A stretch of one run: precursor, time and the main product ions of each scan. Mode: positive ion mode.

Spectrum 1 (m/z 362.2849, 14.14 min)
362.285  1.000
94.065  0.012
95.069  0.007

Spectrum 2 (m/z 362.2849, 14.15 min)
263.264  1.000
238.205  0.526
224.156  0.478
291.359  0.461
305.300  0.459
320.398  0.414
292.281  0.379
252.295  0.371
278.307  0.355
250.202  0.345
306.328  0.330
280.287  0.307
264.296  0.237
348.260  0.235
178.206  0.234
222.223  0.226
330.259  0.213
234.213  0.210

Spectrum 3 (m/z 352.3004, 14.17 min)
334.403  1.000
335.382  0.534
295.181  0.430
333.361  0.404
296.294  0.323
171.145  0.320
309.244  0.278
255.268  0.274
173.203  0.208
282.283  0.207
197.181  0.200
123.104  0.194
239.267  0.193
310.308  0.193
291.278  0.190
225.213  0.181
324.282  0.164
269.323  0.164

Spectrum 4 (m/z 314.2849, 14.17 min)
314.285  1.000
314.192  0.118
313.274  0.117
313.330  0.105
314.341  0.076
314.099  0.034
314.258  0.024
314.017  0.019
313.183  0.015
314.159  0.011

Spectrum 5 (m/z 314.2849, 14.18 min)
239.219  1.000
296.281  0.929
257.293  0.919
95.131  0.834
268.318  0.812
258.195  0.667
269.311  0.628
242.918  0.602
286.340  0.576
145.079  0.500
187.191  0.486
297.242  0.472
137.148  0.450
279.113  0.413
165.130  0.401
159.157  0.371
202.168  0.363
272.205  0.348

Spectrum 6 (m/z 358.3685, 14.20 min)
358.368  1.000
357.356  0.377
358.255  0.211
357.317  0.037
357.245  0.028
358.325  0.027
358.434  0.014
358.222  0.010

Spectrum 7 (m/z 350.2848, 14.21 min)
350.285  1.000
171.120  0.022

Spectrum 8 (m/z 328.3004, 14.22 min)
328.298  1.000
117.073  0.007

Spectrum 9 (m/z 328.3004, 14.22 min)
309.326  1.000
75.053  0.864
215.228  0.786
258.292  0.506
313.349  0.424
244.258  0.371
287.155  0.310
268.156  0.300
85.093  0.277
317.206  0.259
300.245  0.254
232.268  0.252
204.247  0.235
292.363  0.211
296.683  0.209
252.303  0.206
81.062  0.199
247.289  0.197

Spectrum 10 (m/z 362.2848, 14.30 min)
362.285  1.000
361.273  0.188
361.343  0.062
362.342  0.057
362.251  0.042
362.201  0.031
362.101  0.012

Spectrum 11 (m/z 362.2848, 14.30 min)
291.304  1.000
278.210  0.988
306.332  0.833
263.275  0.798
344.385  0.769
292.197  0.760
238.258  0.687
343.362  0.618
277.222  0.601
305.028  0.598
266.244  0.575
249.210  0.567
264.238  0.526
320.333  0.474
250.147  0.433
235.205  0.389
207.139  0.365
265.260  0.342

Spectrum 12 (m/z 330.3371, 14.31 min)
330.338  1.000
312.326  0.007

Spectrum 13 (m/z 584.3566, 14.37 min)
566.406  1.000
565.494  0.432
567.458  0.333
417.369  0.139
548.379  0.083
497.467  0.076
520.646  0.071
526.415  0.067
406.246  0.065
483.406  0.061
556.099  0.059
549.473  0.051
538.604  0.050
514.453  0.046
532.356  0.044
253.912  0.043
508.463  0.040
551.515  0.039

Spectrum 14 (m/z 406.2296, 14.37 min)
391.207  1.000
301.159  0.152
313.160  0.061
223.112  0.031
327.175  0.030
328.181  0.026
105.070  0.012

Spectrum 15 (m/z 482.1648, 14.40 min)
255.161  1.000
199.938  0.261
131.028  0.039
463.340  0.031
464.420  0.027
185.097  0.013
159.114  0.010

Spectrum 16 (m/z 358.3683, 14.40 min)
358.368  1.000
357.356  0.371
358.255  0.191
357.245  0.029
357.318  0.027
358.325  0.026
358.300  0.008
358.220  0.006

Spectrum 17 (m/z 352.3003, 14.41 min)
334.248  1.000
335.324  0.596
268.281  0.310
171.183  0.301
333.393  0.287
269.240  0.268
282.282  0.257
310.356  0.222
281.298  0.207
81.031  0.206
109.144  0.200
214.207  0.192
316.202  0.191
173.200  0.188
174.162  0.174
338.317  0.170
197.116  0.165
324.132  0.162

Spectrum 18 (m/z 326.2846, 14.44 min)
183.152  1.000
159.082  0.791
199.065  0.644
213.189  0.633
309.296  0.585
214.196  0.476
171.133  0.441
307.782  0.429
242.213  0.388
208.254  0.309
298.371  0.287
282.155  0.231
266.772  0.196
105.091  0.179
234.133  0.171
111.013  0.170
270.296  0.167
239.175  0.166

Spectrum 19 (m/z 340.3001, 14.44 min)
322.317  1.000
304.315  0.911
323.272  0.732
305.379  0.348
247.313  0.332
265.279  0.231
81.104  0.216
321.342  0.204
171.120  0.192
109.022  0.184
297.353  0.173
84.121  0.167
283.290  0.161
157.082  0.160
97.085  0.156
163.118  0.132
121.158  0.127
185.232  0.120

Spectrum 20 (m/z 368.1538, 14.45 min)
199.966  1.000
285.299  0.019
199.939  0.015
368.150  0.014
199.999  0.010

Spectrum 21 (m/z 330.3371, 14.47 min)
330.338  1.000
312.327  0.007

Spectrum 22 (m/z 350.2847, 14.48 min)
350.285  1.000
171.120  0.021

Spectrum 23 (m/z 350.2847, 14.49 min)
171.095  1.000
218.106  0.705
294.298  0.559
224.255  0.521
172.109  0.511
238.257  0.478
293.288  0.400
252.282  0.396
308.218  0.395
265.304  0.315
251.184  0.312
204.164  0.279
209.191  0.279
331.344  0.256
280.332  0.244
237.251  0.235
279.338  0.234
332.320  0.222

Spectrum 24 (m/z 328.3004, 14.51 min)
328.299  1.000
117.073  0.005

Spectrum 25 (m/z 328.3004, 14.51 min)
117.078  1.000
310.328  0.791
286.228  0.494
174.178  0.366
75.097  0.332
309.304  0.308
173.167  0.207
201.227  0.156
311.276  0.149
188.212  0.146
187.222  0.131
215.265  0.124
216.190  0.114
252.184  0.111
243.215  0.104
217.223  0.095
231.220  0.080
158.853  0.080

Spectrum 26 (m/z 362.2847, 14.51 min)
362.285  1.000
361.273  0.193
362.342  0.035
361.340  0.034
362.250  0.033
362.199  0.029
362.101  0.013
362.217  0.008
361.376  0.005

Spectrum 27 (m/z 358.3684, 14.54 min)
358.368  1.000
357.356  0.380
358.255  0.196
357.245  0.031
357.319  0.024
358.222  0.009
358.434  0.007
358.172  0.005

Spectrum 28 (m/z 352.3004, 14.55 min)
334.247  1.000
225.158  0.429
270.258  0.408
256.032  0.397
335.345  0.365
267.170  0.300
295.187  0.261
240.119  0.252
213.195  0.225
204.098  0.222
282.289  0.216
171.014  0.207
254.238  0.204
228.283  0.202
174.227  0.201
173.078  0.193
241.133  0.191
253.164  0.187

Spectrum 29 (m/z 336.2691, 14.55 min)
336.269  1.000
224.144  0.012
210.128  0.006

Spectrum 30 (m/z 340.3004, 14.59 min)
340.300  1.000
339.289  0.259
340.354  0.101
340.207  0.080
339.343  0.070
339.199  0.012
340.114  0.009
340.396  0.006

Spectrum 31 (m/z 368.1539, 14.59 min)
199.966  1.000
199.989  0.013
285.299  0.012
368.151  0.011
199.933  0.010

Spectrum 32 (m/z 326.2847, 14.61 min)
308.285  1.000
199.194  0.666
228.139  0.578
316.667  0.558
185.165  0.535
148.044  0.512
269.336  0.473
183.201  0.457
283.261  0.360
309.275  0.318
241.088  0.307
160.106  0.303
307.218  0.287
248.218  0.254
312.266  0.234
213.220  0.214
311.250  0.213
284.297  0.210

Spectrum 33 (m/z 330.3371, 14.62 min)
330.338  1.000
312.327  0.005

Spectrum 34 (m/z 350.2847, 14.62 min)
350.284  1.000
171.120  0.022

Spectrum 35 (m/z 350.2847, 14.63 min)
218.179  1.000
171.103  0.987
224.144  0.405
294.357  0.395
332.373  0.388
266.286  0.378
251.201  0.374
293.285  0.334
238.273  0.231
279.319  0.211
204.092  0.206
209.217  0.188
172.176  0.182
237.273  0.142
196.208  0.138
211.180  0.127
225.223  0.127
280.276  0.118

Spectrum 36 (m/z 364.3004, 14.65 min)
346.344  1.000
307.369  0.527
271.342  0.490
294.319  0.469
308.341  0.359
328.355  0.323
266.273  0.285
209.191  0.261
290.329  0.243
253.262  0.239
318.267  0.226
223.248  0.202
321.336  0.193
197.216  0.186
121.093  0.183
149.173  0.180
267.336  0.169
191.234  0.167

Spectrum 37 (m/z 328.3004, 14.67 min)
117.131  1.000
310.332  0.898
188.150  0.415
187.072  0.314
173.203  0.299
271.284  0.266
314.376  0.243
252.069  0.213
162.184  0.191
240.206  0.184
75.108  0.161
313.299  0.149
109.093  0.139
242.263  0.128
174.153  0.118
323.923  0.118
322.123  0.112
145.026  0.101

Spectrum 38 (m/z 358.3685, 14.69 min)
358.368  1.000
357.357  0.364
358.255  0.188
357.246  0.031
357.320  0.019
358.325  0.017
358.221  0.007
358.169  0.006

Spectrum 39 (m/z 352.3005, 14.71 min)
334.404  1.000
335.415  0.401
324.238  0.325
281.203  0.287
239.271  0.259
337.343  0.257
306.375  0.255
200.124  0.242
241.215  0.236
211.183  0.211
226.209  0.194
173.027  0.185
142.917  0.181
267.275  0.162
293.887  0.146
338.314  0.145
270.304  0.143
221.277  0.143

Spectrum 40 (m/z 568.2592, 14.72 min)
295.145  1.000
550.434  0.577
549.427  0.497
261.183  0.258
401.253  0.246
243.170  0.201
277.176  0.111
339.206  0.109
267.200  0.105
481.354  0.094
245.280  0.094
551.412  0.093
358.941  0.079
168.022  0.076
315.140  0.075
263.239  0.075
163.144  0.075
307.270  0.074

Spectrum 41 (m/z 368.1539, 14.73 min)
199.966  1.000
285.299  0.049
199.994  0.018
284.296  0.016
199.933  0.010
368.151  0.010

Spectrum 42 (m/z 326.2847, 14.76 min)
308.257  1.000
183.237  0.520
185.233  0.375
252.282  0.306
172.068  0.271
213.183  0.259
307.383  0.255
251.203  0.248
227.283  0.207
81.099  0.203
186.230  0.177
258.156  0.175
283.346  0.175
220.269  0.170
270.304  0.166
135.152  0.166
159.161  0.161
292.312  0.154

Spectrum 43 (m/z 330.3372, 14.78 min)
330.338  1.000
312.327  0.007

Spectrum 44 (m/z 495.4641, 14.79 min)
477.398  1.000
476.425  0.197
439.241  0.184
478.453  0.144
397.319  0.135
408.347  0.096
437.436  0.095
453.457  0.094
425.393  0.093
383.291  0.084
390.438  0.082
449.434  0.081
328.230  0.077
327.247  0.076
435.419  0.075
467.439  0.075
411.350  0.073
459.422  0.070

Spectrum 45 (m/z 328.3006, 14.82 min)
328.299  1.000
117.073  0.006

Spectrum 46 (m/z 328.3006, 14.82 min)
117.003  1.000
310.324  0.812
229.249  0.360
75.070  0.270
230.208  0.232
159.183  0.232
309.358  0.212
253.220  0.198
282.316  0.193
201.217  0.181
314.364  0.175
252.230  0.174
215.216  0.173
205.155  0.173
216.179  0.157
315.128  0.137
292.349  0.132
321.183  0.130

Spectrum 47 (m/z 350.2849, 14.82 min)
350.285  1.000
171.120  0.025

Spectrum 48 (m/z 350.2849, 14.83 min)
171.138  1.000
218.122  0.925
280.295  0.550
224.179  0.462
308.359  0.440
332.362  0.383
294.320  0.333
238.182  0.315
265.192  0.302
252.223  0.264
293.279  0.259
251.259  0.232
266.190  0.229
268.270  0.201
279.207  0.191
331.174  0.155
210.262  0.145
239.200  0.140

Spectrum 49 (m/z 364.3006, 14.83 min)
364.300  1.000
363.289  0.250
364.212  0.055
364.358  0.020
364.346  0.014
364.336  0.012
364.121  0.007
363.197  0.005
364.033  0.005
364.387  0.005

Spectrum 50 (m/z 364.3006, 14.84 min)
308.325  1.000
272.311  0.852
346.404  0.814
293.258  0.788
279.320  0.717
252.258  0.577
322.322  0.560
265.296  0.544
307.342  0.543
267.311  0.523
266.321  0.493
347.361  0.485
332.171  0.468
321.332  0.447
289.345  0.438
253.297  0.435
268.325  0.396
281.320  0.373

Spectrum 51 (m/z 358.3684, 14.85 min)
358.368  1.000
357.357  0.379
358.255  0.190
357.247  0.032
357.322  0.020
358.222  0.008

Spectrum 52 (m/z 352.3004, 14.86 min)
335.416  1.000
334.351  0.871
213.267  0.739
228.191  0.731
240.287  0.512
338.371  0.475
254.301  0.464
225.192  0.416
310.248  0.409
239.189  0.390
333.319  0.369
173.159  0.340
218.232  0.334
243.248  0.334
185.094  0.302
268.304  0.297
309.145  0.292
242.304  0.277

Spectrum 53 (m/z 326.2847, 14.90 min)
326.286  1.000
326.343  0.956
325.273  0.105
326.191  0.083
326.372  0.042
326.101  0.021
325.180  0.019
326.256  0.015
326.157  0.007
325.089  0.006

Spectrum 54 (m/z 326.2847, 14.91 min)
266.290  1.000
309.290  0.940
308.359  0.791
227.207  0.727
290.235  0.695
269.333  0.667
317.847  0.523
121.089  0.517
307.298  0.415
312.103  0.400
241.128  0.359
228.196  0.339
183.232  0.319
298.263  0.316
149.162  0.309
172.008  0.277
215.228  0.271
202.789  0.257

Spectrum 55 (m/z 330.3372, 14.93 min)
330.339  1.000
312.327  0.006

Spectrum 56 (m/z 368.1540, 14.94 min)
199.966  1.000
150.055  0.025
368.151  0.024
106.065  0.024
219.149  0.012

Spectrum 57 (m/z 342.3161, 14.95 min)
342.315  1.000
341.305  0.659
342.222  0.358
341.212  0.045
341.356  0.044
342.130  0.019
342.191  0.014
342.049  0.011
341.122  0.006

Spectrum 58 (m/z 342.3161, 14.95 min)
324.290  1.000
286.318  0.487
271.285  0.363
323.352  0.324
272.331  0.320
231.227  0.267
257.237  0.240
328.342  0.220
314.363  0.206
244.223  0.205
218.231  0.182
161.147  0.181
189.107  0.164
325.228  0.161
173.188  0.158
187.186  0.156
285.240  0.152
300.363  0.151

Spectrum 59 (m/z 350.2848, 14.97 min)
350.285  1.000
171.120  0.022
224.144  0.006
308.238  0.006

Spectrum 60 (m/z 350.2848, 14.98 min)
171.136  1.000
218.213  0.898
224.249  0.565
294.240  0.397
308.383  0.355
210.198  0.340
238.263  0.283
252.284  0.281
266.316  0.191
335.083  0.160
195.068  0.143
265.326  0.143
143.109  0.131
331.758  0.130
307.274  0.118
279.336  0.107
225.278  0.099
209.085  0.097

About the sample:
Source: Homo sapiens
Instrument: LTQ Orbitrap Velos
Preparation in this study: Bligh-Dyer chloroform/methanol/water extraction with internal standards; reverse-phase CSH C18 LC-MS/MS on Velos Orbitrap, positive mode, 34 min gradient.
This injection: strain: HEK293T; material: cells; time: 48 h; treatment: viral protein NSP5 C145A mutant plasmid
Study: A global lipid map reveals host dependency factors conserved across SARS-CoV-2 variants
